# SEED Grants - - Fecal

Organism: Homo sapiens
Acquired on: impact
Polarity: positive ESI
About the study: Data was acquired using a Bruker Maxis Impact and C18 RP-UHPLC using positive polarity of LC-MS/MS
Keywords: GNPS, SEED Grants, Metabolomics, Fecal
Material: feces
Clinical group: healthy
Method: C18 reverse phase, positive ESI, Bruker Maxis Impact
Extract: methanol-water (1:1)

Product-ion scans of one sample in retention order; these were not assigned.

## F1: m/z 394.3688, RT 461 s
dominant, above 60% of base peak: 89.063	133.092	195.130	303.195
major, 25-60%: 151.103
minor, 5-25%: 83.088	85.106	177.118	227.072	251.094	285.189	304.203	337.119	391.769

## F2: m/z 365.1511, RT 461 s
dominant, above 60% of base peak: 365.151
minor, 5-25%: 243.110	335.205
trace, below 5%: 105.037

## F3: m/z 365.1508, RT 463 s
dominant, above 60% of base peak: 365.151
trace, below 5%: 95.090	151.105	189.053	215.035	243.106

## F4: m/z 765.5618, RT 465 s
dominant, above 60% of base peak: 765.563
trace, below 5%: 337.119	449.264	762.532	763.490	763.561

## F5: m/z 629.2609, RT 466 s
dominant, above 60% of base peak: 629.262
major, 25-60%: 261.120	409.143
minor, 5-25%: 89.064	133.091	177.121	287.102	325.215	337.117	410.147	415.267	507.215	626.418	627.430
trace, below 5%: 134.096	189.020	197.238	221.145	243.112	262.124	338.121	508.223	592.416	592.909	611.492	612.505	626.041	627.322

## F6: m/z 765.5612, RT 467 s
dominant, above 60% of base peak: 765.562
minor, 5-25%: 451.284
trace, below 5%: 311.274	337.118	338.122	449.273	452.290	453.287	761.550	762.528	762.592	763.410	763.485	763.534

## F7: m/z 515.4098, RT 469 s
dominant, above 60% of base peak: 515.409
minor, 5-25%: 513.373
trace, below 5%: 115.080	307.121	457.360	458.376	475.337	496.398	497.386	513.270

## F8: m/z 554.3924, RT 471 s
dominant, above 60% of base peak: 554.393
trace, below 5%: 89.063	117.095	133.091	447.308	551.389	551.883	552.385

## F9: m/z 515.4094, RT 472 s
dominant, above 60% of base peak: 515.411
trace, below 5%: 123.122	133.088	140.114	233.086	261.121	490.312	512.332	512.439	513.378

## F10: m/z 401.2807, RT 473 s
dominant, above 60% of base peak: 399.323
minor, 5-25%: 105.038	163.081	398.354	401.282
trace, below 5%: 119.090	125.026

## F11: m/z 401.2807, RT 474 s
dominant, above 60% of base peak: 399.324
minor, 5-25%: 105.038	163.081	398.358	401.282
trace, below 5%: 125.027	149.066	311.307

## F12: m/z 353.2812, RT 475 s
dominant, above 60% of base peak: 351.229
minor, 5-25%: 98.978	311.203

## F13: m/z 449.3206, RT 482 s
dominant, above 60% of base peak: 449.319
minor, 5-25%: 447.315
trace, below 5%: 121.106	133.094	321.253	362.272	363.277	379.294	446.397

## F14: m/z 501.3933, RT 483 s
dominant, above 60% of base peak: 501.394
trace, below 5%: 339.233	357.245	442.228	498.295	499.361

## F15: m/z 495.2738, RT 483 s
dominant, above 60% of base peak: 493.346	495.274
major, 25-60%: 439.211
minor, 5-25%: 89.065	365.204	385.163	440.213	441.227
trace, below 5%: 133.093	337.222	339.228	363.181	383.145	393.207	442.226	451.322	492.346	493.257

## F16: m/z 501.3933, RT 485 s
dominant, above 60% of base peak: 501.394
trace, below 5%: 339.235	357.244	442.224	498.296	499.299	499.357

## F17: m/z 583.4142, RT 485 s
dominant, above 60% of base peak: 583.414
trace, below 5%: 89.063	117.095	133.090	175.141	267.166	443.268	580.407	580.906	581.313	581.407

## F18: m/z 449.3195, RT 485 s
dominant, above 60% of base peak: 449.319
minor, 5-25%: 447.312
trace, below 5%: 149.063	243.141	321.252	362.262	363.275	447.255

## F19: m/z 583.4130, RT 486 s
dominant, above 60% of base peak: 583.414
trace, below 5%: 267.164	389.262	580.372	580.406	580.901	581.402

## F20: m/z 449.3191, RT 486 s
dominant, above 60% of base peak: 449.318
minor, 5-25%: 447.318
trace, below 5%: 89.062	339.236	362.267	379.298	447.368

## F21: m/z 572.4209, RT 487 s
dominant, above 60% of base peak: 337.118	569.418	570.429
major, 25-60%: 117.096	175.139	261.120	331.220	365.147	447.308	505.349	563.401	569.895	570.367
minor, 5-25%: 125.103	233.187	255.169	313.212	366.153	389.263	429.294	448.312	503.330	521.299	561.378

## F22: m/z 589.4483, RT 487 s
dominant, above 60% of base peak: 589.449
minor, 5-25%: 233.087	317.181	443.272	519.281	587.367	587.416
trace, below 5%: 145.090	176.999	207.121	247.044	265.056	321.078	337.113	586.448

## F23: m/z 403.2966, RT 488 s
dominant, above 60% of base peak: 403.297
minor, 5-25%: 105.038	163.082	400.327	401.295
trace, below 5%: 337.214	383.352	401.327

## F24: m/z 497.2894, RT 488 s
dominant, above 60% of base peak: 497.291
major, 25-60%: 441.228
minor, 5-25%: 133.093	137.103	339.231	365.206	385.158	393.206	494.370	495.269	495.320	495.375
trace, below 5%: 89.064	261.121	283.189	442.226

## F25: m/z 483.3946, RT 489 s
dominant, above 60% of base peak: 483.397
major, 25-60%: 481.331
minor, 5-25%: 453.371	480.307	481.379

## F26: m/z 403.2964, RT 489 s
dominant, above 60% of base peak: 403.296
minor, 5-25%: 105.038	163.082	164.085	400.323	401.319
trace, below 5%: 135.122

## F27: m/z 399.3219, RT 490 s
dominant, above 60% of base peak: 399.321
minor, 5-25%: 163.080	397.307
trace, below 5%: 203.186	337.117

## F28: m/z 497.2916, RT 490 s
dominant, above 60% of base peak: 497.293
major, 25-60%: 441.224
minor, 5-25%: 385.162	442.224	495.362
trace, below 5%: 226.960	329.098	494.352	494.419	495.279

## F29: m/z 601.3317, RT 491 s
dominant, above 60% of base peak: 601.332
major, 25-60%: 315.109
minor, 5-25%: 179.075	259.044	316.111	471.192	499.260	501.275	527.256	545.267
trace, below 5%: 159.024	177.036	180.079	215.053	241.032	260.048	427.201	443.196	445.212	472.195	489.205	500.263	528.259	546.271	599.430

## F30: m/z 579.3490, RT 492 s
dominant, above 60% of base peak: 263.005
major, 25-60%: 180.996	235.010
minor, 5-25%: 153.000	162.985	199.007	216.997	219.013	237.061	244.994	264.009	319.071	375.133	449.211
trace, below 5%: 145.009	281.014	293.126	337.081	393.142	576.422	577.384	577.425

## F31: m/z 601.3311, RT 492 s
dominant, above 60% of base peak: 601.332
major, 25-60%: 315.108
minor, 5-25%: 179.074	259.043	316.112	471.191	499.260	527.256	545.267
trace, below 5%: 159.023	177.036	180.078	197.085	213.037	241.033	260.048	369.119	371.136	427.200	443.195	445.211	472.195	489.203	500.262	501.275	502.280	528.260	546.271

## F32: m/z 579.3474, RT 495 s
dominant, above 60% of base peak: 263.004
major, 25-60%: 180.996	235.008
minor, 5-25%: 153.000	162.985	199.007	216.996	219.013	237.060	244.994	264.008	319.069	375.135	449.207	577.425
trace, below 5%: 281.016	291.074	337.079	393.143

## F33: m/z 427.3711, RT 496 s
dominant, above 60% of base peak: 165.097
minor, 5-25%: 137.100	149.100	163.119	166.100	175.120	177.096	191.113	203.113	205.130	219.142	427.367
trace, below 5%: 83.088	95.088	109.105	142.081	151.078	159.122	163.080	177.137	178.103	189.096	220.942	231.146	425.325

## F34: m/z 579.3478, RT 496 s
dominant, above 60% of base peak: 263.005
major, 25-60%: 180.996	235.008
minor, 5-25%: 153.001	162.985	199.007	216.998	219.013	237.061	244.994	264.008	319.068	449.209	576.406	577.423
trace, below 5%: 145.008	281.019	291.077	337.080	338.122	375.136	393.145	576.899	577.351

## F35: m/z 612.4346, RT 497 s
dominant, above 60% of base peak: 612.435
trace, below 5%: 117.094	179.075	269.146	279.248	315.110	317.185	389.181	389.267	431.133	485.386	487.182	505.327	561.252	563.397	609.363	609.428	609.870	609.931	610.387	610.439

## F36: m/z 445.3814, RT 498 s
dominant, above 60% of base peak: 443.346
major, 25-60%: 165.096
minor, 5-25%: 81.074	121.105	135.125	159.119	166.102	173.104	177.097	179.077	189.099	191.116	203.147	205.130	217.130	259.044	315.104	389.185	427.364	442.341

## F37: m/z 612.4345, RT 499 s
dominant, above 60% of base peak: 612.435
trace, below 5%: 117.095	179.077	259.042	269.144	315.104	317.185	447.308	609.356	609.432	609.931	610.358	610.455

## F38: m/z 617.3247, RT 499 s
dominant, above 60% of base peak: 617.326
major, 25-60%: 315.108	613.939	614.450
minor, 5-25%: 177.037	179.074	259.043	269.145	275.036	317.184	331.102	389.181	478.005	540.023	558.035	561.264	613.436	615.451
trace, below 5%: 167.073	316.115	333.119	337.117	393.986	476.006	515.260	543.252	544.256	562.264

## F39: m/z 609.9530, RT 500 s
dominant, above 60% of base peak: 607.438
major, 25-60%: 117.094	175.139	215.136	233.183	371.250	447.306	606.421	608.409
minor, 5-25%: 277.221	293.226	313.208	505.345	606.352	607.322

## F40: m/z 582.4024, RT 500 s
dominant, above 60% of base peak: 582.405
minor, 5-25%: 159.108	267.165	283.272	532.352	532.858	535.324	579.334	579.415	580.411
trace, below 5%: 337.117	443.273	580.349

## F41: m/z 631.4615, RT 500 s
dominant, above 60% of base peak: 631.459
minor, 5-25%: 628.435	628.929	629.473
trace, below 5%: 117.093	319.226	321.249	335.224	389.268	563.396	589.370	627.927	629.339

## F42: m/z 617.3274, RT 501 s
dominant, above 60% of base peak: 617.326
major, 25-60%: 269.147	315.107	613.939
minor, 5-25%: 167.074	179.075	259.043	275.041	317.183	331.103	333.116	389.183	478.002	540.021	543.249	561.261	613.439	614.445	615.452
trace, below 5%: 316.113	351.155	456.001	476.011	487.183	515.251	558.034	562.271	614.941

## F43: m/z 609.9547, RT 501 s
dominant, above 60% of base peak: 606.917	607.430	608.423
major, 25-60%: 117.095	175.139	215.136	233.182	313.207	447.304	505.346	563.389	606.429	607.324	607.912
minor, 5-25%: 265.133	283.273	389.262	506.358	608.313

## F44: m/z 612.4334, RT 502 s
dominant, above 60% of base peak: 612.434
trace, below 5%: 117.094	315.107	317.183	389.265	447.310	505.351	609.353	609.428	609.928	610.432

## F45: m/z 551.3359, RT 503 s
dominant, above 60% of base peak: 551.336
minor, 5-25%: 449.266	451.279	477.259	495.271	549.321
trace, below 5%: 233.120	337.116	393.197	421.199	450.266	452.278	465.273	478.269	485.380	493.255	496.271	548.374	549.437

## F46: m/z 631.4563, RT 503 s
dominant, above 60% of base peak: 631.457
major, 25-60%: 628.428	629.475
minor, 5-25%: 117.093	175.140	331.223	335.229	628.933	629.430	629.927
trace, below 5%: 233.183	305.166	313.215	359.226	389.252	447.301	505.352	589.367	621.440	627.938

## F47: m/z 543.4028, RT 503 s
dominant, above 60% of base peak: 543.403
minor, 5-25%: 541.422
trace, below 5%: 156.143	337.116	505.305	540.374	540.403	541.305

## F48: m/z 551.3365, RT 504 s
dominant, above 60% of base peak: 551.336
minor, 5-25%: 449.264	477.261	549.319
trace, below 5%: 337.122	349.204	393.199	421.196	450.267	451.279	452.285	478.265	485.377	493.264	494.258	495.272	496.271	507.354	548.386	549.399

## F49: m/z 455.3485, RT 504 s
dominant, above 60% of base peak: 455.349
minor, 5-25%: 453.368
trace, below 5%: 331.223	437.355	438.368	452.333	453.312

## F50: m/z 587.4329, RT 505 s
dominant, above 60% of base peak: 587.429
major, 25-60%: 584.401	585.449
minor, 5-25%: 541.312	584.906	585.405
trace, below 5%: 251.064	315.185	519.278	542.314	584.343	585.910

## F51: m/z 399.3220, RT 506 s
dominant, above 60% of base peak: 399.320
minor, 5-25%: 397.307
trace, below 5%: 337.119
